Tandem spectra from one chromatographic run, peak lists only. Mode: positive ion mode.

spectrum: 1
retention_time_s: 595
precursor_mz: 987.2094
mass|Relative intensity
987.2063|100
984.7372|17
902.1049|20
847.3609|16
795.5523|18
738.5065|16
737.5059|22
679.4675|20
621.4104|33
564.3867|17
563.3839|16
389.2438|16
175.1322|29
117.0911|32
END

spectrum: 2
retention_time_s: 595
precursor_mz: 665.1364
mass|Relative intensity
621.4280|57
563.3746|93
505.3264|70
467.3126|52
447.2957|67
438.2825|60
389.2514|65
380.2491|83
325.2172|69
305.8747|100
267.1776|65
247.8296|92
186.1224|68
117.0901|87
END

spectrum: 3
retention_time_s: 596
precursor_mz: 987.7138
mass|Relative intensity
987.7162|100
986.2045|15
985.7167|13
985.2418|12
984.6621|12
853.5837|16
737.4942|13
679.4590|15
622.4191|13
621.4183|16
505.3541|9
389.2524|11
175.1317|10
117.0903|17
END

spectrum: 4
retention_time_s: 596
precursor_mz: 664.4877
mass|Relative intensity
661.4585|41
505.3329|42
496.3314|44
438.2858|44
409.2666|51
389.2531|63
273.1830|36
247.8296|60
233.1754|38
186.1218|49
175.1349|60
117.0909|100
99.0791|49
81.0306|57
END

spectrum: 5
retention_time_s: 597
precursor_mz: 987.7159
mass|Relative intensity
987.7102|100
986.2009|28
984.7259|14
911.6220|16
853.5828|15
737.4985|27
621.4222|14
563.3704|21
505.3333|17
447.2913|11
389.2519|11
273.1769|11
175.1340|14
117.0912|19
END

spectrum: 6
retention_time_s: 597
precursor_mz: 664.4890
mass|Relative intensity
621.4161|35
563.3766|47
496.3264|39
447.2929|46
380.2455|45
325.2222|38
305.8682|40
267.1754|53
247.8337|57
244.1657|36
186.1249|37
117.0902|100
99.0797|47
81.0308|53
END

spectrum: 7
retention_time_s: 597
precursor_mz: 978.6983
mass|Relative intensity
976.1654|39
975.6755|84
975.1652|100
974.6713|75
853.5793|13
795.5480|14
679.4756|13
621.4367|15
331.2175|15
244.1647|16
233.1787|14
215.1456|19
175.1350|29
87.0439|15
END

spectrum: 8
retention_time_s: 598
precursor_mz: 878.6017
mass|Relative intensity
878.6046|100
876.6311|34
876.1152|21
875.6032|8
875.0898|16
874.5995|20
856.1160|7
855.5992|6
823.8958|6
533.3936|6
159.1349|9
153.9563|6
99.0782|7
87.0416|8
END

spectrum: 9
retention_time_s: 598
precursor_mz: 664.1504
mass|Relative intensity
621.4185|70
563.3720|63
505.3363|89
447.2964|76
438.2930|70
409.2692|68
389.2552|94
380.2466|54
331.2115|73
305.8740|80
273.1840|66
175.1319|61
117.0910|100
81.0311|72
END

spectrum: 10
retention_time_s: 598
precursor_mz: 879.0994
mass|Relative intensity
879.0951|100
877.1198|15
876.6855|11
876.6194|27
876.5660|6
876.1227|37
875.6649|9
875.5759|5
874.5978|5
857.1015|7
856.1021|11
855.5996|10
827.5821|5
784.2305|6
END

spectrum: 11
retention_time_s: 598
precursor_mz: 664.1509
mass|Relative intensity
621.4197|69
505.3312|60
447.2918|90
438.2894|40
409.2665|44
389.2505|58
313.1992|46
286.8603|39
273.1885|54
267.1725|44
247.8302|65
186.1229|49
175.1311|43
117.0901|100
END

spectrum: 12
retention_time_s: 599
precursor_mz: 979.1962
mass|Relative intensity
975.6683|59
975.1655|100
974.6686|41
795.5475|35
737.5040|44
621.4196|35
563.3812|30
505.3365|42
244.1669|33
175.1329|43
117.0898|50
101.0955|32
99.0800|51
87.0443|37
END

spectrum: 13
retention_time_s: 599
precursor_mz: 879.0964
mass|Relative intensity
879.0955|100
877.1219|10
876.6255|30
876.1193|17
875.6834|4
875.6260|4
875.1132|7
856.0880|9
855.5928|6
738.5005|4
668.4548|4
235.1685|4
157.1230|6
99.0792|4
END

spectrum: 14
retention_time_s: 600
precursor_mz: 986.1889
mass|Relative intensity
986.1792|100
965.6531|30
911.6307|37
853.5839|39
795.5521|46
737.5038|58
679.4594|47
621.4189|40
563.3798|37
505.3322|29
447.2943|27
389.2519|28
175.1341|27
87.0442|60
END

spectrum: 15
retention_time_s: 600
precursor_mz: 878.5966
mass|Relative intensity
878.5969|100
876.6844|18
876.6210|34
876.1199|23
875.6478|13
875.6139|10
875.1227|5
874.1152|7
856.6007|8
856.0775|7
855.6181|8
855.5768|7
563.3829|7
311.1937|5
END

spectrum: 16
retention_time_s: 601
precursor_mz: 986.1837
mass|Relative intensity
986.1861|100
984.2008|19
965.6553|20
911.6237|20
853.5919|23
795.5471|45
738.4995|21
737.5002|36
679.4607|34
621.4182|31
563.3860|19
447.2929|19
175.1328|16
87.0436|46
END

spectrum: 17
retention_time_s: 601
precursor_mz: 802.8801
mass|Relative intensity
802.8828|100
801.2234|31
800.8916|44
800.6865|14
800.5635|27
799.5960|21
784.5459|14
784.1959|20
783.8853|24
783.5369|23
783.4482|11
203.1340|10
87.0404|16
81.0319|11
END

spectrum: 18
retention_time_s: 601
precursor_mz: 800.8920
mass|Relative intensity
800.8893|54
799.1866|59
798.8922|60
798.5709|56
797.6069|100
783.8724|48
783.5430|71
488.3088|39
315.2035|41
305.8745|39
223.0728|59
203.1382|42
87.0426|56
81.0285|45
END

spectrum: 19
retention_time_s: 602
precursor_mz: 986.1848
mass|Relative intensity
986.1914|100
969.6713|30
966.6581|29
966.1630|39
911.6336|29
853.5853|35
795.5504|44
737.5013|53
679.4599|61
621.4086|34
563.3760|35
447.2920|29
389.2511|38
87.0436|63
END

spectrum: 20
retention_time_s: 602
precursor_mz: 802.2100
mass|Relative intensity
802.2052|100
800.5507|56
799.5990|12
799.5581|17
799.2296|18
798.5950|14
784.5557|12
784.2258|16
783.8851|15
783.5431|22
511.3354|12
399.2336|10
87.0433|28
81.0314|14
END

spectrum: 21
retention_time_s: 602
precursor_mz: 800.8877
mass|Relative intensity
800.8786|100
798.9183|27
798.6338|19
797.6027|29
797.1966|19
783.5214|22
487.3032|19
273.1783|21
267.2053|19
157.1195|23
145.0907|18
117.0843|19
87.0416|19
81.0300|18
END

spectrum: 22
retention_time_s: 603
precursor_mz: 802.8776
mass|Relative intensity
802.8776|100
801.2222|21
801.1691|9
800.8881|26
800.5554|29
800.2516|11
799.6141|12
799.5646|10
799.4865|9
799.2267|13
784.2150|18
783.8625|22
783.5338|12
313.1861|8
END

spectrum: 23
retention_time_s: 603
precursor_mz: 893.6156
mass|Relative intensity
893.6169|100
891.7073|11
891.6354|19
891.1384|12
890.6718|8
889.7260|8
785.2010|7
783.8660|13
783.5234|10
539.2391|10
496.3284|8
407.3008|7
157.1230|8
87.0444|8
END

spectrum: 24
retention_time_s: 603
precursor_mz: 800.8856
mass|Relative intensity
800.8846|100
799.2569|19
798.5405|20
797.8944|22
797.5949|29
795.5627|20
662.6014|25
387.2263|23
273.1949|37
258.1653|19
203.1299|18
99.0784|21
87.0436|51
81.0313|22
END

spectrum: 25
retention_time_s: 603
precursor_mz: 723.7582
mass|Relative intensity
721.6091|20
721.5067|14
721.1408|8
720.6081|21
719.4858|8
686.4281|12
685.4449|27
668.7971|9
668.4526|14
668.1260|61
667.7877|88
667.4614|100
175.1328|8
99.0786|9
END

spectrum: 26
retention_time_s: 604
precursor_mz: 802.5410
mass|Relative intensity
802.5390|100
800.8843|52
800.6230|6
800.5595|12
799.5697|14
798.9075|6
783.8835|13
783.5353|9
563.3690|7
553.3643|6
514.3643|6
371.2462|5
203.1227|7
175.1338|6
END

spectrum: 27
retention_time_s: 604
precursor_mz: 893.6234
mass|Relative intensity
893.6151|100
891.6567|10
891.1442|14
890.6962|8
814.5743|6
667.4278|6
543.4075|6
539.2390|7
337.1036|7
273.2084|7
157.1222|9
117.0907|8
101.0973|7
99.0834|7
END

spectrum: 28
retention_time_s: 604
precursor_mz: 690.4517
mass|Relative intensity
687.8083|19
687.5380|13
687.4650|41
687.1385|60
686.8039|48
685.1163|9
669.1328|9
668.4568|41
668.1266|44
667.7953|63
667.4509|100
603.5657|11
303.1921|9
186.1210|12
END

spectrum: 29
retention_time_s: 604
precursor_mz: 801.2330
mass|Relative intensity
801.2265|100
799.6116|44
799.5415|56
799.2372|34
798.6533|32
797.5657|68
787.2083|37
786.8705|41
783.8719|39
402.9513|41
342.2137|34
203.1263|74
175.1356|44
87.0445|66
END

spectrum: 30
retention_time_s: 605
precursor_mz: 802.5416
mass|Relative intensity
802.5394|100
800.8878|41
800.5634|32
800.0303|7
799.5482|10
799.2205|13
784.5485|7
784.2111|7
783.8752|9
783.5334|10
525.3456|10
233.1707|8
157.1219|9
87.0433|34
END

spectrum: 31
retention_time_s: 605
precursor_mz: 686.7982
mass|Relative intensity
686.8019|100
685.1374|14
684.5011|11
683.4450|12
679.4775|11
668.1311|34
667.7905|60
667.4538|95
667.1079|11
562.3587|10
438.8135|10
267.1747|17
213.1071|11
101.0721|12
END

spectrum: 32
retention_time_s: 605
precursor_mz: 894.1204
mass|Relative intensity
894.1235|100
892.6152|8
892.1306|10
891.6512|12
891.5309|12
891.1407|22
881.7358|8
723.5391|10
720.4912|8
706.7129|8
661.4464|8
537.3873|9
157.1207|16
99.0787|25
END

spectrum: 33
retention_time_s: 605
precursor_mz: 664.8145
mass|Relative intensity
621.4167|100
563.3801|67
505.3335|81
467.3082|66
447.2922|96
438.2885|74
409.2684|59
389.2504|77
267.1778|60
247.8308|70
233.1751|61
117.0893|53
99.0799|55
81.0307|54
END

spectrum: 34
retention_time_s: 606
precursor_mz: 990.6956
mass|Relative intensity
990.6887|100
989.1614|39
988.6613|34
988.2100|14
987.7084|19
987.2036|19
986.6852|5
969.6721|3
965.6514|3
795.5385|4
679.4546|4
621.4195|4
563.3738|4
447.2959|3
END

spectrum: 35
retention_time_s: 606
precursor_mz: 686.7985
mass|Relative intensity
686.7972|100
684.8015|15
684.4607|12
683.1190|10
668.4729|18
668.1194|25
667.7891|31
667.4529|41
385.2318|10
337.1107|11
272.1793|12
266.8419|10
117.0906|16
87.0447|11
END

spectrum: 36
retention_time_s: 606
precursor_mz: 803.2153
mass|Relative intensity
803.2137|100
801.5678|24
801.2272|33
800.8868|46
800.5446|28
799.5844|12
784.2011|17
783.5244|12
583.8895|9
273.1865|8
200.1217|9
117.0896|15
99.0799|8
87.0438|24
END

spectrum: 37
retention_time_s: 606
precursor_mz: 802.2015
mass|Relative intensity
802.2020|100
800.6219|13
800.5468|51
799.9991|8
799.5717|17
799.2496|9
798.5362|16
795.5419|9
667.7872|10
583.3918|11
337.1062|11
200.1215|10
87.0433|44
81.0323|16
END

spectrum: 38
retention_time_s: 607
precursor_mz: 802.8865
mass|Relative intensity
802.8823|100
801.2318|29
800.8856|31
800.5547|33
799.5844|10
795.5505|9
784.2037|6
783.8783|15
783.5426|8
756.9982|7
235.1471|6
215.1398|8
175.1345|7
87.0445|15
END

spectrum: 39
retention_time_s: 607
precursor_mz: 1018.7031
mass|Relative intensity
1018.7079|100
1016.7230|11
1016.2394|11
1015.7023|7
1015.2289|17
991.2030|5
990.6981|6
990.1909|8
989.7056|6
989.6566|8
613.5149|5
387.2173|6
302.2182|5
291.1686|5
END

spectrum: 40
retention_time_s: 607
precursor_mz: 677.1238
mass|Relative intensity
677.1288|28
675.4449|8
675.1285|5
674.4528|4
389.2517|4
366.1379|19
365.1355|100
338.1032|11
337.1032|47
247.8274|4
229.1493|4
117.0920|7
87.0419|4
81.0299|4
END

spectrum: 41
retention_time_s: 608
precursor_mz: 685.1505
mass|Relative intensity
683.5344|75
683.4286|55
681.4871|63
667.4609|68
621.4264|52
505.3342|76
448.3105|59
389.2487|46
365.1357|46
305.8648|51
286.8569|46
186.1215|100
117.0879|90
99.0783|67
END

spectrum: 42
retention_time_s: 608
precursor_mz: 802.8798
mass|Relative intensity
802.8829|100
801.2319|31
800.8844|41
800.5549|28
799.5718|9
796.5568|6
795.5489|7
777.5352|9
758.0361|9
337.1002|9
186.1215|7
117.0901|7
87.0428|11
81.0309|8
END

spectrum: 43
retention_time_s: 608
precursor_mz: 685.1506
mass|Relative intensity
685.1469|94
683.4351|56
682.5760|63
681.2126|51
679.4692|65
667.4522|82
621.4121|78
563.3786|53
447.2928|51
305.8756|60
273.1905|100
215.1466|69
175.1335|96
87.0424|62
END

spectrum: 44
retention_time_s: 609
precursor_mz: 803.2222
mass|Relative intensity
803.2167|100
801.6602|8
801.5558|26
801.2289|27
800.9697|7
800.8904|40
800.5607|46
799.5578|11
783.8930|9
568.3610|7
233.1748|7
175.1391|7
115.0723|7
87.0423|11
END

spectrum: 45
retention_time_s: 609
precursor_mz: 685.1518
mass|Relative intensity
685.1555|100
679.4653|33
621.4117|33
505.3354|50
496.8275|32
438.2804|63
380.2487|42
305.8765|40
273.1884|54
186.1274|43
175.1329|33
117.0897|85
87.0434|66
81.0314|39
END

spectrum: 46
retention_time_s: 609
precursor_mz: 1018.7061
mass|Relative intensity
1018.7080|100
1016.7378|15
1016.2230|14
1015.7057|9
1015.2031|7
990.1978|4
989.6931|5
912.6161|3
911.6172|3
795.5573|5
563.3701|3
371.2480|3
117.0868|3
87.0419|6
END

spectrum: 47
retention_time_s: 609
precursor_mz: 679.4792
mass|Relative intensity
677.7917|8
677.4476|17
677.4089|19
677.1223|27
676.7905|13
447.2913|5
438.2929|6
366.1393|21
365.1349|100
338.1076|8
337.1050|46
247.8277|7
244.1638|5
117.0908|6
END

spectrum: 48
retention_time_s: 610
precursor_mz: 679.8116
mass|Relative intensity
677.7871|7
677.4586|18
677.4047|27
677.1269|19
676.7822|23
438.2855|8
366.1390|21
365.1354|100
338.1091|11
337.1055|46
157.1212|8
117.0890|8
99.0794|6
81.0309|7
END

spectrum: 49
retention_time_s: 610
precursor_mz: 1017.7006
mass|Relative intensity
1017.6874|100
1015.7098|20
1015.2256|21
1015.1559|5
995.1998|7
989.6857|5
795.5490|5
737.5109|7
679.4629|10
563.3543|6
505.3363|8
175.1319|6
101.0976|5
87.0436|16
END

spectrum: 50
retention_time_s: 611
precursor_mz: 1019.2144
mass|Relative intensity
1019.2125|100
1017.6937|52
1017.2407|12
1016.7338|20
1016.2247|15
1015.7195|12
1015.2182|7
994.6874|3
911.6290|3
854.5972|2
737.4977|3
679.4561|3
505.3438|3
87.0452|5
END

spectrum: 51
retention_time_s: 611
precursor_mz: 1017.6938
mass|Relative intensity
1017.6871|100
1015.7142|14
1015.6489|4
1015.1941|15
995.6475|7
995.1887|7
911.6198|8
795.5334|12
737.5023|6
621.4274|8
505.3502|5
117.0888|8
87.0427|11
81.0279|4
END

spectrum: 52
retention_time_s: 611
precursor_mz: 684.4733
mass|Relative intensity
679.4731|84
621.4207|50
525.3529|56
447.2944|53
438.7959|37
366.1440|41
313.1976|37
305.8691|62
257.1596|39
247.8327|47
215.1452|37
186.1253|100
117.0897|74
81.0300|44
END

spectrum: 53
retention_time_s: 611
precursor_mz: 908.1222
mass|Relative intensity
908.1215|100
906.1473|10
905.7680|4
905.6465|37
905.1342|27
904.1329|7
886.5881|4
885.0970|7
884.6140|13
863.5563|7
856.1039|4
597.4158|5
529.4257|5
99.0813|5
END

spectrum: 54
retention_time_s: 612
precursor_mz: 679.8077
mass|Relative intensity
677.8011|9
677.4052|25
677.1223|20
676.7844|12
438.2839|6
366.1367|22
365.1350|100
338.1084|6
337.1012|44
267.1782|6
186.1216|7
117.0905|6
87.0445|7
81.0306|7
END

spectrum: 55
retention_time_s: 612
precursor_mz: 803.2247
mass|Relative intensity
803.2233|100
801.6313|9
801.5675|24
801.2257|29
800.8852|21
800.5606|20
799.6392|7
799.5501|8
796.5448|6
679.4614|7
563.3896|6
505.3314|6
99.0841|6
87.0433|13
END

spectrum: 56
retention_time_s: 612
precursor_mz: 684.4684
mass|Relative intensity
684.4614|65
679.4621|73
563.3744|91
496.3317|72
447.2923|66
389.2502|62
305.8703|63
302.2039|62
273.1894|65
267.1741|79
247.8298|65
244.1626|71
117.0899|100
87.0433|88
END

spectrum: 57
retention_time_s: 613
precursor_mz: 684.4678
mass|Relative intensity
679.4675|64
563.3718|69
505.3350|64
447.2937|66
409.2681|86
389.2518|67
325.2203|68
267.1741|85
186.1224|54
157.1205|61
117.0903|100
99.0794|57
87.0435|70
81.0304|63
END

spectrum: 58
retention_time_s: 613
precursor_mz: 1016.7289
mass|Relative intensity
1016.7357|100
1015.2109|85
1013.7484|26
995.1855|27
994.6795|27
911.6346|16
795.5514|18
738.5027|15
737.4999|22
679.4598|24
447.2926|23
157.1237|19
99.0796|21
87.0438|54
END

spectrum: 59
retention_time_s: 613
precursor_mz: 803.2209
mass|Relative intensity
803.2197|100
801.5736|27
801.2241|26
800.8904|18
800.5507|11
796.5376|5
795.5480|10
783.8779|7
763.5194|5
679.4607|8
467.3076|5
186.1216|5
117.0921|8
87.0434|9
END

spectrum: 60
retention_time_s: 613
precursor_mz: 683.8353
mass|Relative intensity
679.4574|70
563.3765|55
505.3388|56
467.8197|55
467.3082|53
447.2955|98
438.2871|78
409.2693|62
366.1421|100
338.1088|55
247.8294|70
186.1223|66
117.0901|85
87.0440|55
END

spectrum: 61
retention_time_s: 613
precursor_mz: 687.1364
mass|Relative intensity
687.1380|100
685.4839|5
685.4376|5
685.1489|5
684.8068|3
679.4624|3
467.3107|3
447.2932|3
409.2656|3
244.1648|3
186.1246|3
175.1333|3
117.0904|4
99.0798|3
END

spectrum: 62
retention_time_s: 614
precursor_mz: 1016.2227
mass|Relative intensity
1016.2261|100
995.6833|16
994.6672|17
911.6146|18
853.5846|20
795.5445|16
737.5092|19
679.4655|20
621.4268|21
563.3771|18
447.2925|17
175.1317|17
117.0904|22
87.0450|16
END

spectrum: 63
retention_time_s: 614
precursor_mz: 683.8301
mass|Relative intensity
680.4585|56
679.4658|100
621.4238|64
505.3334|58
467.3067|76
447.2931|65
438.2853|76
409.2635|54
366.1333|56
325.2160|53
186.1241|53
117.0906|67
87.0435|71
81.0300|63
END

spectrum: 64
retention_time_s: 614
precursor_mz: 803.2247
mass|Relative intensity
803.2242|100
801.5653|24
801.2280|25
800.8900|10
800.5562|12
799.5692|5
795.8882|4
795.5579|5
783.5391|5
737.5093|6
467.3092|6
175.1330|5
117.0909|8
87.0433|8
END

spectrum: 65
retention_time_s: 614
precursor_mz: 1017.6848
mass|Relative intensity
1017.6857|100
1015.7076|40
1015.2099|29
1013.7364|6
995.1921|8
994.6812|8
969.6885|6
853.5902|8
737.4946|8
679.4541|5
505.3329|7
447.2940|6
99.0802|7
87.0435|11
END

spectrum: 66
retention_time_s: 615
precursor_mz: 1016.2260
mass|Relative intensity
1016.2224|100
1014.2634|19
1013.7689|17
1012.7114|20
995.1860|30
994.6816|24
911.6221|17
853.5852|17
795.5332|29
737.5063|28
679.4563|18
203.1270|19
117.0907|31
87.0449|24
END

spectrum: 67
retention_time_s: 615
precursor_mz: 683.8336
mass|Relative intensity
680.4672|52
679.4661|100
621.4180|50
563.3784|51
505.3388|56
467.3102|58
447.2906|57
438.2904|49
409.2692|63
365.1380|49
305.8705|47
186.1249|65
117.0907|70
99.0801|58
END

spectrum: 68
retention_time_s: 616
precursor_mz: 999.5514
mass|Relative intensity
687.4396|2
686.4400|10
685.4340|17
339.1134|3
338.1058|21
337.1049|100
END

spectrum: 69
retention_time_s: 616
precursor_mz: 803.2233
mass|Relative intensity
803.2208|100
801.7183|3
801.5627|19
801.2311|16
800.8997|6
800.5561|9
799.5656|4
613.4143|3
525.3508|5
496.3331|5
467.3088|3
389.2514|4
233.1755|3
87.0428|4
END

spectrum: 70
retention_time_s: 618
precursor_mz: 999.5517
mass|Relative intensity
999.5452|3
687.4499|2
686.4376|8
685.4362|14
338.1064|23
337.1049|100
END

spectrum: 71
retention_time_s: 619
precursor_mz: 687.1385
mass|Relative intensity
687.1387|100
685.4365|69
685.1543|5
679.4669|3
447.2948|2
409.2679|2
325.2193|2
305.8727|2
267.1763|3
247.8308|2
215.1460|2
175.1332|2
117.0912|2
99.0798|2
END

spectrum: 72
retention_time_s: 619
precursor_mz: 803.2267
mass|Relative intensity
803.2219|100
801.5692|18
801.2335|18
800.5631|5
799.5718|3
737.5008|3
687.1332|3
554.3745|3
467.3090|3
389.2540|4
383.2593|4
175.1309|5
117.0904|7
81.0314|3
END

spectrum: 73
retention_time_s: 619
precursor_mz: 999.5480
mass|Relative intensity
686.4384|8
685.4368|19
339.1095|2
338.1090|18
337.1054|100
END

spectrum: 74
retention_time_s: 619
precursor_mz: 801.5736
mass|Relative intensity
801.5732|100
799.9261|20
799.5811|21
795.5454|31
737.5156|24
525.3575|27
497.3291|33
496.8215|24
496.3321|30
447.2919|25
409.2710|19
175.1318|22
117.0919|55
87.0448|27
END

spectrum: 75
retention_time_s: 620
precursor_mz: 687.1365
mass|Relative intensity
687.1378|100
685.4357|48
685.1519|4
679.4611|4
621.4156|2
467.3093|2
438.2894|2
325.2179|2
305.8712|2
267.1776|2
215.1462|2
186.1221|2
117.0903|3
99.0797|2
END

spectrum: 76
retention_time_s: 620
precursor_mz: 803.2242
mass|Relative intensity
803.2205|100
801.5739|20
801.2305|14
800.9023|6
800.5482|5
795.5602|6
737.5079|5
563.3785|6
496.8303|5
496.3402|5
467.3080|5
447.2917|5
117.0906|4
99.0818|4
END

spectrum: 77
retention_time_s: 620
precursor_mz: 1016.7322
mass|Relative intensity
1016.7321|100
1015.2033|20
911.6419|13
853.5826|22
795.5470|18
737.5076|33
679.4573|17
621.4205|13
563.3785|21
505.3307|12
447.2908|14
117.0897|17
99.0814|14
87.0432|12
END

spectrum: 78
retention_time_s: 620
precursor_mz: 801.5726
mass|Relative intensity
801.5757|100
799.9122|19
799.6038|17
799.5569|21
799.2209|20
795.5474|36
737.4962|23
679.4598|17
583.3933|17
467.3138|15
342.2196|20
200.1283|16
117.0905|25
101.0954|15
END

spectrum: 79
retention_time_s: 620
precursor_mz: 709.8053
mass|Relative intensity
707.5515|10
707.4890|16
707.1508|26
706.8130|27
706.4877|33
706.1522|48
705.8091|9
688.1375|10
687.8066|31
687.4705|42
687.1398|100
686.8029|55
366.1384|21
365.1353|97
END

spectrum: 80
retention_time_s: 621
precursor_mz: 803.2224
mass|Relative intensity
803.2227|100
801.5720|21
801.2371|15
800.8965|7
800.5529|4
799.5458|3
795.8975|3
795.5465|3
737.4992|3
679.4552|4
344.9047|3
175.1338|4
117.0906|6
87.0436|3
END

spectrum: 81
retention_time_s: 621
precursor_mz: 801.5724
mass|Relative intensity
801.5643|100
799.9622|20
799.6447|25
799.5818|35
797.5532|29
612.4207|20
554.8703|25
525.3492|30
496.3376|23
467.3101|26
447.2968|31
409.2720|23
389.2541|28
325.2160|20
END

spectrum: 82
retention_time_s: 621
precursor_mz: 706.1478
mass|Relative intensity
706.1495|73
704.5009|17
704.4660|17
704.1566|12
703.8094|11
687.8076|12
687.4737|33
687.1369|67
686.8026|64
366.1404|13
365.1356|100
267.1773|11
99.0817|8
81.0302|7
END

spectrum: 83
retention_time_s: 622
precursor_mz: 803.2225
mass|Relative intensity
803.2225|100
801.5706|19
801.2311|14
800.9000|2
800.5693|4
795.5535|4
621.4225|2
583.4136|2
525.3477|2
467.3110|4
371.2357|2
325.2170|2
215.1464|3
117.0916|3
END

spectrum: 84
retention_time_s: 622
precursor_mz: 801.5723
mass|Relative intensity
801.5714|100
799.5624|24
798.2468|20
795.5408|35
738.5035|22
679.4568|20
612.4175|23
583.3928|30
524.3488|19
467.3062|34
447.2901|25
438.2838|20
409.2632|17
233.1728|22
END

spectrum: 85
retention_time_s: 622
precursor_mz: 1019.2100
mass|Relative intensity
1019.2093|100
1017.6827|8
1017.2354|5
1016.7311|11
1016.2283|8
911.6306|2
853.5850|2
796.5396|1
795.5493|2
737.5078|2
679.4591|2
505.3327|2
447.2937|2
87.0445|2
END

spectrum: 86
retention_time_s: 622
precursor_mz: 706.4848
mass|Relative intensity
706.4788|96
704.9813|20
704.4866|31
704.1536|12
687.7981|14
687.4667|25
687.1360|42
686.8002|53
499.0034|7
389.2566|8
367.1427|10
366.1437|15
365.1352|100
87.0418|7
END

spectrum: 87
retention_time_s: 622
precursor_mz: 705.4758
mass|Relative intensity
705.4765|86
703.8061|11
703.5639|9
702.4969|12
687.8109|11
687.4782|20
687.1381|42
686.8011|40
371.2400|10
366.1427|30
365.1381|100
186.1246|7
117.0890|9
87.0465|16
END

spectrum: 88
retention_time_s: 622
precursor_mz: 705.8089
mass|Relative intensity
705.8113|100
704.1609|14
703.8356|11
703.1276|5
687.4707|24
687.1357|26
686.8047|30
467.3116|5
366.1392|16
365.1353|67
244.1681|5
175.1331|6
117.0899|10
87.0454|7
END

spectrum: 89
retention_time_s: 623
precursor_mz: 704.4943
mass|Relative intensity
702.5044|17
701.5109|12
687.1201|13
686.8017|35
447.2913|15
421.9597|10
366.1423|14
365.1371|100
306.2075|19
273.1873|12
267.1773|11
186.1224|11
175.1365|11
117.0914|14
END

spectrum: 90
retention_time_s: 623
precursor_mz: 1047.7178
mass|Relative intensity
1047.7170|100
1045.7659|9
1045.7178|5
1045.2379|17
1044.7207|20
1044.2233|6
1024.1991|6
1019.6907|8
1019.2183|19
1018.7084|27
1008.2289|5
961.1575|9
737.4957|5
621.4083|6
END

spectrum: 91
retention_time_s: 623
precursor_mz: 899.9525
mass|Relative intensity
899.9529|100
898.3025|42
897.9927|22
897.6870|53
897.6382|31
896.7460|27
895.6738|34
802.9146|19
719.5239|23
612.9156|28
587.5421|21
244.1594|19
117.0903|21
87.0445|28
END

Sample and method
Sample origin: Homo sapiens
Instrument: maXis
Material: feces
Title: Danone fermentation study
Tags: fecal, fermentation, fermented foods
